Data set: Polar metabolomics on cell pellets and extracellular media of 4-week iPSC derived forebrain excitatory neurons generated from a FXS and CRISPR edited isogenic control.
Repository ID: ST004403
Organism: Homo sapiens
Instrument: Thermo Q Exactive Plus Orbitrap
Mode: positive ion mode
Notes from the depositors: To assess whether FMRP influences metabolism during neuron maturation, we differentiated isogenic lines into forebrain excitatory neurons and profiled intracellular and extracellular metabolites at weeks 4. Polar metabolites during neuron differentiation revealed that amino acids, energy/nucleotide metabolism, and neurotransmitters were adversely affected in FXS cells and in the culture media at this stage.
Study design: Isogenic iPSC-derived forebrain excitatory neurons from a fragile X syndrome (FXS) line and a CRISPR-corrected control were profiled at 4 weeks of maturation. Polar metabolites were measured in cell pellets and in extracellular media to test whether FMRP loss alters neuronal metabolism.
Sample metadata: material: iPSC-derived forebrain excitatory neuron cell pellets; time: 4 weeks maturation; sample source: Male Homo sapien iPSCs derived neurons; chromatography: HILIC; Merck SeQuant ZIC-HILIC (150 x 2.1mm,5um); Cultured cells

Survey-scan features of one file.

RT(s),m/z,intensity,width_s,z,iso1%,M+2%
342,499.187,6.4e6,17,1,20,10
342,88.076,4.0e6,7,-,-,-
342,104.053,3.0e6,13,-,-,-
342,156.072,3.0e6,17,-,-,-
342,113.108,2.3e6,6,-,-,-
342,146.060,2.0e6,10,1,12,-
344,133.106,5.4e6,7,-,-,-
344,248.149,2.0e6,20,1,11,-
344,131.163,1.9e6,10,1,5,-
344,147.113,1.1e6,31,-,-,-
345,188.071,4.9e7,16,1,11,1
345,205.097,4.1e7,17,1,10,-
345,261.088,1.2e7,11,1,8,5
345,159.092,1.3e6,14,-,-,-
347,130.159,2.3e7,19,1,8,-
347,418.112,7.1e6,36,1,16,-
347,277.062,5.4e6,11,1,9,10
347,127.087,1.2e6,73,1,5,-
347,115.123,1.1e6,17,-,-,-
351,74.097,5.5e6,19,-,-,-
351,88.076,4.6e6,42,-,-,-
351,113.108,2.4e6,26,-,-,-
351,131.118,1.4e6,19,-,-,-
352,139.050,4.2e6,11,-,-,-
357,72.081,2.1e6,16,-,-,-
360,127.050,3.9e6,6,-,-,-
360,206.104,3.1e6,26,1,9,-
360,171.149,3.1e6,19,-,-,-
361,157.061,1.3e6,23,1,8,-
363,72.081,6.6e6,6,-,-,-
365,123.056,1.3e6,14,-,-,-
370,122.072,1.2e6,22,-,-,-
371,72.081,3.9e7,9,-,-,-
371,127.050,9.8e6,16,1,5,-
371,81.045,1.8e6,22,-,-,-
371,104.071,1.5e6,32,-,-,-
373,222.116,6.0e6,22,1,10,5
373,162.050,1.1e6,13,1,6,-
374,70.066,3.2e6,6,-,-,-
374,113.108,2.3e6,9,-,-,-
374,123.056,1.2e6,17,-,-,-
377,73.085,3.3e6,17,-,-,-
377,123.103,1.1e6,19,-,-,-
378,118.086,1.4e8,17,1,6,-
378,72.081,6.4e7,14,1,0,-
378,129.102,2.1e6,23,1,8,-
378,159.113,1.9e6,17,-,-,-
384,74.097,4.7e6,7,-,-,-
385,116.083,2.2e6,14,-,-,-
385,116.057,1.8e6,14,-,-,-
387,116.061,2.5e6,20,-,-,-
388,70.066,8.2e7,7,1,0,-
388,116.074,8.8e6,23,-,-,-
388,116.031,2.2e6,21,-,-,-
388,337.179,2.0e6,36,1,17,-
390,368.167,4.6e6,20,-,-,-
390,138.053,3.8e6,20,-,-,-
390,384.144,1.2e6,16,1,24,-
393,116.071,1.9e9,20,1,0,-
393,117.074,1.1e8,23,1,2,1
393,70.066,1.0e8,14,1,0,-
393,121.088,4.3e6,23,-,-,-
393,192.576,1.3e6,14,-,-,-
393,244.098,1.2e6,30,-,-,-
394,157.097,1.1e7,26,1,8,-
394,160.035,3.6e6,26,-,-,-
395,116.075,1.4e7,17,1,5,61
395,116.078,3.3e6,21,-,-,-
395,117.077,2.6e6,20,-,-,-
395,310.107,1.2e6,20,-,-,-
397,71.069,6.7e6,23,-,-,-
398,116.067,1.2e7,14,-,-,-
398,116.062,3.9e6,6,-,-,-
398,116.112,2.3e6,20,-,-,-
398,116.082,2.2e6,7,-,-,-
400,74.097,4.3e6,16,-,-,-
400,116.081,2.1e6,16,-,-,-
400,250.051,1.9e6,36,1,12,-
401,234.077,4.0e6,54,-,-,-
401,165.055,2.8e6,17,1,11,-
402,182.081,9.7e6,20,1,11,-
402,117.068,4.4e6,9,-,-,-
402,136.076,3.0e6,19,-,-,-
402,188.101,1.1e6,16,-,-,-
404,70.066,4.5e7,7,-,-,-
405,113.108,2.8e6,31,-,-,-
405,90.092,2.0e6,14,-,-,-
411,74.097,6.0e6,11,-,-,-
411,118.123,3.1e6,7,1,7,-
414,72.081,3.5e6,16,-,-,-
414,87.045,1.2e6,6,-,-,-
415,122.081,8.9e6,11,1,4,5
415,117.074,5.4e6,10,-,-,-
418,104.071,1.3e6,13,1,9,-
420,162.113,1.5e8,19,1,8,1
420,171.149,3.4e6,172,-,-,-
420,70.066,2.2e6,19,-,-,-
421,146.118,2.6e7,14,1,0,-
421,88.076,4.8e6,49,1,6,-
421,87.045,2.3e6,12,1,5,-
421,147.121,2.1e6,16,1,3,-
423,173.092,1.3e6,16,1,8,-
424,72.081,3.2e6,29,-,-,-
424,198.089,1.8e6,12,-,-,-
428,123.056,1.9e6,23,-,-,-
430,166.053,4.6e6,10,1,5,4
431,86.097,2.1e6,26,-,-,-
431,88.113,1.4e6,14,1,7,-
431,147.022,1.4e6,10,-,-,-
433,168.077,3.9e6,6,-,-,-
433,259.093,1.6e6,12,1,11,-
433,255.101,1.2e6,12,1,8,6
434,247.058,1.4e6,10,1,8,-
436,74.097,5.7e6,6,-,-,-
446,713.067,3.2e6,12,1,7,75
446,711.070,2.7e6,12,1,7,-
446,338.050,1.9e6,12,-,-,-
446,340.047,1.6e6,12,-,-,-
446,717.061,1.4e6,12,1,6,39
446,446.054,1.3e6,12,-,-,-
446,709.073,1.3e6,12,1,11,-
446,444.057,1.3e6,12,-,-,-
446,114.055,1.2e6,33,1,6,-
446,499.057,1.2e6,12,-,-,-
447,178.071,1.3e6,9,1,6,-
448,274.092,1.4e6,11,1,12,-
448,123.056,1.3e6,7,-,-,-
450,205.068,1.7e6,7,-,-,-
450,310.113,1.5e6,11,1,11,-
450,133.080,1.2e6,4,-,-,-
451,212.095,3.0e7,32,1,8,4
451,164.029,2.0e6,11,1,5,-
451,104.071,1.4e6,14,-,-,-
453,132.066,1.3e7,7,-,-,-
453,336.087,3.8e6,9,1,11,-
453,362.084,2.4e6,30,-,-,-
453,234.077,2.2e6,10,1,11,-
453,111.092,1.9e6,66,-,-,-
454,121.069,7.0e6,6,-,-,-
454,258.121,1.7e6,31,1,20,-
456,74.061,2.9e7,10,1,4,-
456,72.081,2.9e6,34,-,-,-
457,102.055,4.6e7,11,1,5,-
457,133.074,8.3e6,6,-,-,-
457,74.097,6.1e6,26,-,-,-
457,118.087,2.6e6,81,-,-,-
457,161.092,1.4e6,11,-,-,-
458,120.066,2.3e8,11,1,4,1
460,258.110,3.1e8,30,1,9,1
460,74.061,4.3e7,7,1,3,-
460,132.066,2.8e7,14,1,7,-
461,90.056,2.6e7,7,-,-,-
461,86.061,3.2e6,21,-,-,-
461,343.165,1.8e6,26,-,-,-
461,385.154,1.2e6,17,-,-,-
463,132.072,1.4e7,13,-,-,-
464,114.067,1.6e7,7,-,-,-
464,132.089,3.2e6,9,-,-,-
464,132.102,2.6e6,13,-,-,-
466,132.081,9.5e6,17,-,-,-
466,132.091,3.1e6,16,-,-,-
466,284.106,2.1e6,27,-,-,-
466,132.029,1.7e6,18,-,-,-
466,154.059,1.4e6,14,-,-,-
467,133.080,9.4e7,16,1,2,-
467,263.146,1.4e7,14,1,10,-
467,389.179,1.2e7,18,1,15,-
467,134.081,9.3e6,18,-,-,-
467,132.084,5.7e6,16,-,-,-
467,132.126,3.0e6,16,-,-,-
467,281.095,1.3e6,26,-,-,-
468,90.055,4.0e7,11,1,4,-
468,132.085,2.6e6,17,-,-,-
471,132.077,2.1e9,18,-,-,-
471,114.067,2.5e7,9,1,5,-
471,133.074,2.3e7,18,1,6,-
471,515.213,7.3e6,16,1,19,-
471,537.195,3.6e6,14,1,19,-
471,86.097,2.6e6,23,-,-,-
471,72.056,1.2e6,16,-,-,-
471,136.048,1.1e6,21,-,-,-
473,156.077,2.1e7,13,-,-,-
474,132.067,6.8e6,10,-,-,-
474,258.099,1.8e6,27,-,-,-
475,90.055,4.3e7,11,-,-,-
475,84.045,3.9e7,9,-,-,-
475,106.087,5.4e6,13,1,8,-
475,132.093,2.1e6,14,-,-,-
477,280.092,1.2e7,33,-,-,-
477,296.066,2.8e6,30,-,-,-
477,86.097,2.5e6,7,-,-,-
478,104.107,1.1e7,26,1,7,-
478,129.066,5.6e6,11,-,-,-
480,101.071,4.4e6,9,-,-,-
481,88.076,4.8e6,38,-,-,-
481,146.093,3.2e6,7,1,16,-
481,126.022,2.2e6,14,-,-,-
481,147.070,1.8e6,9,-,-,-
481,133.061,1.8e6,6,-,-,-
483,84.045,5.5e7,16,-,-,-
